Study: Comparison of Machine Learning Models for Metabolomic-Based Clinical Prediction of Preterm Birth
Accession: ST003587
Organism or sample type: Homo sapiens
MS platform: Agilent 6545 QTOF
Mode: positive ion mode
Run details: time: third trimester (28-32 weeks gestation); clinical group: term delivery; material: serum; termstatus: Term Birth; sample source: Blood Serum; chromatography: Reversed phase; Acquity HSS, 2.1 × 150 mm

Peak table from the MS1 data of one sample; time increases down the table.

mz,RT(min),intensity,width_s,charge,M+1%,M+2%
213.096,8.53,2.0e3,4,2,28,-
331.151,8.53,1.8e3,4,1,23,-
231.135,8.53,1.7e3,4,1,21,-
659.407,8.53,7.2e2,11,2,78,-
209.153,8.54,3.7e3,4,1,12,-
122.096,8.54,1.8e3,5,-,-,-
233.150,8.54,8.5e2,5,-,-,-
317.171,8.54,6.2e2,9,-,-,-
233.609,8.55,1.3e3,4,2,26,-
332.315,8.55,1.1e3,4,-,-,-
306.204,8.55,1.1e3,4,-,-,-
121.088,8.55,2.3e3,4,-,-,-
330.299,8.55,8.4e2,4,-,-,-
461.943,8.55,5.8e2,12,-,-,-
297.177,8.56,1.6e3,4,-,-,-
303.156,8.56,1.4e3,4,1,22,-
305.208,8.56,6.0e2,14,-,-,-
305.171,8.57,9.5e2,10,-,-,-
615.882,8.57,8.4e2,11,-,-,-
186.185,8.58,2.0e3,4,-,-,-
269.208,8.58,7.0e2,4,-,-,-
321.166,8.59,2.6e3,5,1,17,-
439.228,8.60,1.0e3,5,-,-,-
491.298,8.60,1.0e3,16,2,47,-
637.895,8.60,7.6e2,12,-,-,-
207.135,8.61,1.5e3,4,-,-,-
415.210,8.61,8.6e2,4,-,-,-
323.145,8.61,2.4e3,4,1,22,-
513.313,8.61,6.3e2,13,-,-,-
195.583,8.62,1.5e3,4,2,23,-
308.125,8.62,9.3e2,3,-,-,-
451.163,8.62,6.0e2,8,-,-,-
615.380,8.62,1.4e3,12,-,-,-
315.156,8.62,1.1e3,6,-,-,-
418.284,8.62,1.1e3,9,-,-,-
473.145,8.62,7.0e2,8,-,-,-
237.146,8.63,6.8e2,4,-,-,-
355.148,8.63,6.4e2,4,-,-,-
593.869,8.64,8.9e2,12,-,-,-
272.294,8.64,6.4e2,6,-,-,-
252.123,8.65,1.2e3,4,-,-,-
348.989,8.65,3.2e3,5,1,9,88
251.163,8.65,2.7e3,3,1,18,-
135.080,8.65,9.8e2,4,-,-,-
329.004,8.65,8.1e2,6,-,-,-
519.313,8.65,6.0e2,9,-,-,-
365.192,8.65,5.8e2,5,-,-,-
317.135,8.66,1.4e3,3,-,-,-
332.315,8.66,1.2e3,3,-,-,-
352.983,8.66,8.5e2,4,-,-,-
165.573,8.66,7.2e2,4,-,-,-
98.984,8.66,6.9e2,6,-,-,-
447.273,8.66,1.5e3,14,-,-,-
261.145,8.66,1.2e3,4,-,-,-
325.197,8.66,1.0e3,4,-,-,-
523.302,8.66,9.0e2,3,1,43,-
373.254,8.67,2.3e3,6,1,22,-
407.203,8.67,1.9e3,5,1,23,-
289.177,8.67,1.8e3,4,1,20,-
327.007,8.67,8.6e2,5,-,-,-
469.286,8.67,1.1e3,13,-,-,-
239.125,8.67,9.2e2,4,-,-,-
417.224,8.67,7.6e2,4,-,-,-
269.171,8.68,1.8e3,4,-,-,-
212.200,8.68,7.6e2,4,-,-,-
571.354,8.68,1.6e3,11,2,63,-
425.260,8.69,1.7e3,14,2,47,-
549.843,8.69,9.2e2,12,-,-,-
255.195,8.69,6.1e2,5,-,-,-
345.202,8.70,1.9e3,5,1,24,-
184.591,8.70,1.5e3,3,-,-,-
257.174,8.70,1.1e3,4,-,-,-
164.077,8.70,9.5e2,4,-,-,-
447.775,8.70,7.1e2,13,-,-,-
258.279,8.70,6.6e2,6,-,-,-
316.188,8.71,1.8e3,5,1,27,-
517.275,8.71,1.7e3,3,1,26,-
271.189,8.71,8.3e2,4,-,-,-
341.169,8.71,8.0e2,6,-,-,-
343.247,8.71,2.7e3,4,1,19,-
200.106,8.71,1.3e3,4,-,-,-
361.257,8.72,2.9e3,4,1,17,-
277.140,8.72,1.2e3,5,-,-,-
293.135,8.72,1.0e3,5,-,-,-
330.299,8.73,2.3e3,4,1,19,-
265.141,8.73,1.6e3,4,-,-,-
223.130,8.73,5.8e2,16,-,-,-
221.151,8.74,4.0e3,7,-,-,-
403.749,8.74,9.3e2,13,-,-,-
363.177,8.74,2.6e3,4,1,23,-
195.583,8.74,2.5e3,4,2,24,-
235.166,8.75,1.6e3,6,-,-,-
783.505,8.75,5.9e2,14,-,-,-
403.247,8.76,2.3e3,13,1,14,-
527.830,8.76,1.0e3,10,2,35,-
122.096,8.76,1.0e3,6,-,-,-
276.193,8.76,9.5e2,4,-,-,-
237.146,8.76,8.1e2,7,-,-,-
188.070,8.77,9.0e2,3,-,-,-
379.171,8.77,7.0e2,6,-,-,-
527.328,8.78,1.5e3,12,-,-,-
505.316,8.78,1.4e3,11,2,51,-
739.479,8.79,1.3e3,12,1,40,-
381.234,8.80,1.8e3,12,2,39,-
351.215,8.81,1.5e3,4,1,27,-
386.252,8.81,1.3e3,4,1,28,-
407.181,8.81,1.1e3,4,-,-,-
313.164,8.81,9.6e2,4,-,-,-
167.078,8.81,7.0e2,3,-,-,-
195.137,8.81,6.5e2,5,-,-,-
369.226,8.81,2.5e3,4,1,23,-
224.603,8.81,1.3e3,3,2,29,-
759.427,8.81,9.9e2,3,1,41,-
295.152,8.81,9.6e2,5,-,-,-
323.181,8.82,6.1e2,16,-,-,-
490.289,8.82,6.0e2,5,-,-,-
163.586,8.82,1.9e3,4,-,-,-
283.130,8.83,2.1e3,3,1,20,-
468.307,8.83,1.4e3,4,-,-,-
412.319,8.83,2.7e3,5,-,-,-
279.156,8.83,1.6e3,9,-,-,-
331.141,8.83,7.6e2,4,-,-,-
431.260,8.83,6.2e2,6,-,-,-
777.393,8.84,4.0e3,3,1,32,7
481.290,8.84,6.3e2,11,-,-,-
696.456,8.84,8.0e2,13,-,-,-
483.804,8.84,5.9e2,12,-,-,-
233.587,8.85,2.5e3,3,2,26,-
339.213,8.85,9.6e2,4,-,-,-
413.323,8.85,9.0e2,4,-,-,-
335.146,8.85,7.4e2,11,-,-,-
404.218,8.85,7.4e2,4,1,37,-
160.562,8.86,2.1e3,4,2,18,-
172.169,8.86,2.0e3,4,-,-,-
795.358,8.86,1.6e3,3,1,33,-
823.377,8.86,8.4e2,2,1,40,-
432.250,8.86,7.9e2,4,-,-,-
695.453,8.86,2.4e3,12,-,-,-
254.100,8.86,1.5e3,4,2,27,-
234.148,8.86,7.9e2,4,-,-,-
181.076,8.87,1.2e3,4,-,-,-
483.302,8.87,1.1e3,10,-,-,-
651.427,8.88,3.8e3,11,-,-,-
666.414,8.89,7.4e2,13,-,-,-
652.430,8.89,1.2e3,11,-,-,-
461.288,8.90,8.7e2,10,2,54,-
449.213,8.91,2.1e3,4,1,22,-
251.197,8.91,9.8e2,5,1,25,-
347.181,8.91,6.2e2,6,-,-,-
335.182,8.92,2.5e3,4,1,25,-
317.171,8.92,1.0e3,7,-,-,-
564.346,8.92,6.9e2,16,2,69,-
316.188,8.92,4.5e3,3,1,18,-
359.218,8.92,3.0e3,4,1,18,-
319.187,8.92,2.1e3,11,1,21,-
296.161,8.92,1.5e3,4,-,-,-
327.192,8.93,1.3e3,12,1,25,-
351.176,8.93,8.4e2,6,-,-,-
257.113,8.93,7.6e2,4,-,-,-
353.093,8.93,7.5e2,2,-,-,-
477.161,8.93,6.7e2,2,-,-,-
273.081,8.93,6.7e2,4,-,-,-
247.129,8.93,5.9e2,5,-,-,-
271.086,8.93,2.0e3,4,-,-,-
244.128,8.93,1.4e3,4,-,-,-
289.137,8.93,1.3e3,3,-,-,-
369.126,8.93,8.5e2,2,-,-,-
267.156,8.93,5.9e2,6,-,-,-
158.962,8.94,4.4e3,126,-,-,-
125.986,8.94,3.3e3,130,-,-,-
90.976,8.94,2.6e3,3,-,-,-
197.084,8.94,1.8e3,4,-,-,-
288.921,8.94,1.2e3,2,-,-,-
220.934,8.94,1.1e3,2,-,-,-
243.941,8.94,1.0e3,3,-,-,-
243.090,8.94,1.0e3,3,-,-,-
396.240,8.94,1.0e3,3,-,-,-
380.254,8.94,9.7e2,7,1,36,-
569.327,8.94,8.8e2,3,-,-,-
501.176,8.94,8.1e2,3,-,-,-
259.127,8.94,8.0e2,3,-,-,-
353.132,8.94,4.6e3,2,1,15,-
238.111,8.94,2.6e3,3,-,-,-
299.080,8.94,2.5e3,6,1,16,-
278.208,8.94,2.0e3,7,-,-,-
297.109,8.94,2.0e3,4,1,20,45
107.966,8.94,1.5e3,5,-,-,-
203.102,8.94,1.4e3,3,-,-,-
285.146,8.94,1.2e3,3,-,-,-
345.202,8.94,1.1e3,7,1,23,-
284.116,8.94,1.0e3,3,-,-,-
421.120,8.94,9.8e2,3,-,-,-
333.059,8.94,9.0e2,3,-,-,-
365.192,8.94,8.5e2,5,-,-,-
265.071,8.94,8.0e2,3,-,-,-
401.045,8.94,6.7e2,2,-,-,-
294.938,8.94,6.5e2,2,-,-,-
355.213,8.94,6.1e2,3,-,-,-
542.332,8.95,9.8e2,14,-,-,-
357.202,8.95,2.0e3,3,1,22,-
341.156,8.95,1.7e3,6,-,-,-
497.270,8.96,1.8e3,5,1,24,-
341.132,8.96,7.9e2,3,-,-,-
447.194,8.96,7.3e2,2,-,-,-
273.144,8.96,6.8e2,5,-,-,-
297.145,8.97,4.7e3,3,1,14,-
645.323,8.97,4.0e3,3,1,29,-
319.150,8.97,1.2e3,3,-,-,-
249.182,8.97,7.2e2,6,-,-,-
623.341,8.97,2.5e3,3,1,31,-
191.179,8.97,1.6e3,4,1,21,-
520.320,8.97,1.4e3,15,-,-,-
644.401,8.97,9.4e2,12,2,63,-
144.585,8.97,6.1e2,3,-,-,-
135.117,8.97,5.8e2,8,-,-,-
235.166,8.98,2.2e3,5,1,15,-
505.179,8.98,6.4e2,3,-,-,-
153.127,8.98,5.9e2,5,-,-,-
209.189,8.98,3.7e3,4,1,15,-
261.145,8.98,6.1e2,7,-,-,-
520.822,8.99,7.6e2,15,-,-,-
183.080,8.99,6.8e2,3,-,-,-
274.179,8.99,6.7e2,4,-,-,-
542.835,8.99,5.8e2,14,-,-,-
281.137,8.99,7.7e2,3,-,-,-
518.324,8.99,6.9e2,4,-,-,-
119.085,9.00,2.0e3,3,-,-,-
227.082,9.00,1.5e3,4,2,36,-
188.143,9.00,7.5e2,4,-,-,-
135.080,9.00,7.0e2,4,-,-,-
846.439,9.00,6.7e2,2,1,57,-
460.268,9.00,4.4e3,4,1,24,-
622.388,9.00,1.0e3,13,2,69,-
490.289,9.02,3.9e3,4,1,25,-
253.630,9.02,2.7e3,4,2,25,-
295.189,9.02,1.3e3,5,-,-,-
285.203,9.02,1.0e3,4,-,-,-
187.586,9.02,8.5e2,3,-,-,-
498.308,9.03,2.0e3,11,2,51,-
569.327,9.03,7.0e2,4,-,-,-
186.185,9.04,3.1e3,4,1,13,-
379.171,9.04,7.1e2,4,-,-,-
310.234,9.04,7.1e2,3,-,-,-
204.090,9.04,7.0e2,3,-,-,-
224.604,9.04,1.2e3,4,2,29,-
369.226,9.05,3.3e3,4,1,17,-
600.375,9.05,1.2e3,11,2,59,-
239.162,9.05,1.4e3,4,-,-,-
558.419,9.05,6.6e2,11,-,-,-
176.143,9.07,2.9e3,5,-,-,-
247.166,9.07,2.2e3,4,1,16,-
359.218,9.07,1.5e3,5,1,20,-
212.200,9.07,1.1e3,4,-,-,-
476.294,9.08,2.9e3,12,2,42,-
122.096,9.08,1.7e3,7,-,-,-
121.088,9.08,1.7e3,6,-,-,-
224.143,9.08,1.5e3,4,1,22,-
578.864,9.08,7.9e2,10,2,42,-
578.362,9.09,1.1e3,12,-,-,-
451.803,9.09,8.7e2,14,-,-,-
198.185,9.09,6.9e2,4,-,-,-
219.136,9.10,6.8e2,6,-,-,-
279.192,9.10,1.3e3,8,-,-,-
269.078,9.11,7.1e2,4,-,-,-
454.282,9.11,3.5e3,12,1,16,-
317.247,9.11,6.1e2,4,-,-,-
274.179,9.12,2.3e3,4,1,24,-
238.170,9.12,2.0e3,6,-,-,-
514.393,9.12,6.1e2,10,-,-,-
473.816,9.13,7.5e2,13,-,-,-
333.166,9.13,7.2e2,7,-,-,-
454.783,9.14,1.7e3,13,-,-,-
335.218,9.14,6.4e2,10,-,-,-
307.223,9.14,1.3e3,7,1,23,-
556.349,9.14,1.1e3,12,2,57,-
276.194,9.14,7.3e2,4,-,-,-
637.393,9.14,6.1e2,15,2,61,-
516.305,9.15,7.1e2,4,-,-,-
432.268,9.15,3.6e3,14,2,46,-
344.315,9.15,6.3e2,4,-,-,-
609.362,9.16,1.7e3,3,1,31,-
494.322,9.16,1.4e3,5,1,30,-
473.145,9.16,1.1e3,9,-,-,-
429.790,9.16,8.8e2,11,-,-,-
631.343,9.16,8.2e2,4,1,38,-
411.197,9.16,2.0e3,10,1,22,-
540.305,9.16,1.6e3,4,-,-,-
278.639,9.16,1.2e3,5,-,-,-
451.163,9.16,8.4e2,10,-,-,-
423.234,9.17,1.4e3,4,1,21,-
425.213,9.17,8.2e2,4,-,-,-
841.547,9.17,6.6e2,10,-,-,-
335.160,9.18,4.0e3,3,1,16,8
303.192,9.18,1.7e3,4,-,-,-
275.161,9.18,8.7e2,8,-,-,-
327.212,9.18,7.1e2,5,-,-,-
425.249,9.19,7.8e2,4,-,-,-
287.585,9.19,8.7e2,3,-,-,-
261.145,9.19,7.5e2,5,-,-,-
410.757,9.20,1.7e3,12,-,-,-
259.166,9.20,7.7e2,10,-,-,-
495.189,9.20,2.6e3,4,1,23,-
564.304,9.20,1.4e3,4,-,-,-
290.638,9.21,1.5e3,4,-,-,-
365.171,9.21,1.4e3,4,1,24,-
512.215,9.21,1.3e3,4,-,-,-
540.246,9.21,6.7e2,3,-,-,-
235.166,9.21,2.7e3,6,-,-,-
249.145,9.21,1.0e3,3,-,-,-
242.118,9.21,7.4e2,3,-,-,-
467.260,9.22,4.6e3,3,1,18,-
324.142,9.22,1.2e3,3,-,-,-
615.381,9.22,8.1e2,13,-,-,-
332.279,9.22,8.1e2,4,-,-,-
293.208,9.23,2.1e3,4,1,23,-
319.187,9.23,1.8e3,4,1,20,-
415.209,9.23,9.3e2,3,-,-,-
191.179,9.23,8.8e2,6,-,-,-
445.277,9.23,6.7e2,4,-,-,-
407.777,9.23,8.0e2,11,2,43,-
534.336,9.24,1.0e3,12,-,-,-
410.255,9.24,4.0e3,12,-,-,-
445.198,9.24,1.2e3,16,1,28,-
251.161,9.24,6.1e2,7,-,-,-
593.367,9.25,1.4e3,14,-,-,-
397.254,9.25,2.1e3,3,1,21,27
289.236,9.25,1.5e3,4,-,-,-
797.521,9.25,1.3e3,13,1,42,-
145.122,9.26,1.5e3,4,-,-,-
73.065,9.26,8.5e2,4,-,-,-
511.287,9.26,6.1e2,4,-,-,-
439.229,9.27,1.5e3,4,1,27,-
186.185,9.27,2.7e3,4,1,12,-
227.200,9.28,2.3e3,4,-,-,-
310.200,9.28,1.4e3,4,-,-,-
593.869,9.28,7.4e2,14,-,-,-
388.242,9.29,3.3e3,12,2,37,-
305.208,9.29,1.5e3,5,-,-,-
265.178,9.29,6.0e2,7,-,-,-
381.260,9.30,3.5e3,5,1,22,-
571.355,9.30,1.8e3,13,2,58,-
351.155,9.30,7.6e2,4,-,-,-
199.169,9.30,7.4e2,5,-,-,-
402.356,9.30,7.1e2,4,-,-,-
279.098,9.30,2.8e3,4,1,19,-
295.189,9.30,1.6e3,5,1,21,-
313.199,9.30,7.3e2,4,-,-,-
358.257,9.30,7.0e2,5,-,-,-
148.580,9.30,6.4e2,3,-,-,-
325.197,9.31,3.5e3,4,-,-,-
753.495,9.31,2.6e3,11,1,35,-
111.117,9.31,6.3e2,4,-,-,-
379.171,9.31,6.0e2,7,-,-,-
512.323,9.31,7.5e2,13,-,-,-
330.225,9.31,6.3e2,4,-,-,-
423.197,9.34,1.4e3,4,1,24,-
549.843,9.34,1.3e3,13,2,41,-
266.639,9.35,3.4e3,5,-,-,-
366.229,9.35,1.2e3,11,-,-,-
516.305,9.35,4.8e3,4,1,23,-
261.182,9.35,6.5e2,5,-,-,-
490.309,9.35,6.3e2,13,2,54,-
546.863,9.36,7.4e2,12,-,-,-
326.196,9.36,2.1e3,4,-,-,-
365.172,9.36,1.3e3,4,1,27,-
651.409,9.36,7.3e2,14,-,-,-
267.140,9.37,1.1e3,5,-,-,-
549.341,9.38,2.7e3,13,-,-,-
354.226,9.38,9.5e2,4,1,37,-
219.135,9.38,6.1e2,4,-,-,-
415.210,9.39,1.5e3,5,1,29,-
524.850,9.39,9.4e2,12,2,61,-
629.396,9.39,7.8e2,11,1,38,-
527.329,9.40,3.6e3,12,2,52,-
349.197,9.42,1.6e3,4,-,-,-
439.229,9.42,1.0e3,4,-,-,-
186.185,9.43,9.3e2,4,-,-,-
276.195,9.44,3.8e3,4,1,21,-
291.156,9.44,1.7e3,4,-,-,-
304.159,9.44,1.6e3,6,-,-,-
329.207,9.45,1.6e3,10,-,-,-
485.145,9.46,3.2e3,3,1,19,-
463.162,9.46,6.0e2,3,-,-,-
505.315,9.46,4.6e3,13,1,18,-
367.208,9.46,6.3e2,6,-,-,-
513.244,9.47,1.6e3,4,1,32,-
478.291,9.47,1.3e3,4,1,31,-
281.173,9.47,6.0e2,5,-,-,-
500.273,9.47,5.9e2,2,-,-,-
335.160,9.47,1.5e3,4,-,-,-
502.837,9.47,1.3e3,13,2,51,-
325.175,9.47,7.9e2,8,-,-,-
660.487,9.47,6.3e2,10,-,-,-
265.109,9.48,7.3e2,3,-,-,-
259.129,9.48,5.9e2,3,-,-,-
505.817,9.48,2.4e3,12,-,-,-
337.103,9.49,2.4e3,4,1,19,-
295.188,9.49,1.9e3,7,1,19,-
607.384,9.49,8.2e2,13,-,-,-
333.166,9.49,7.5e2,5,-,-,-
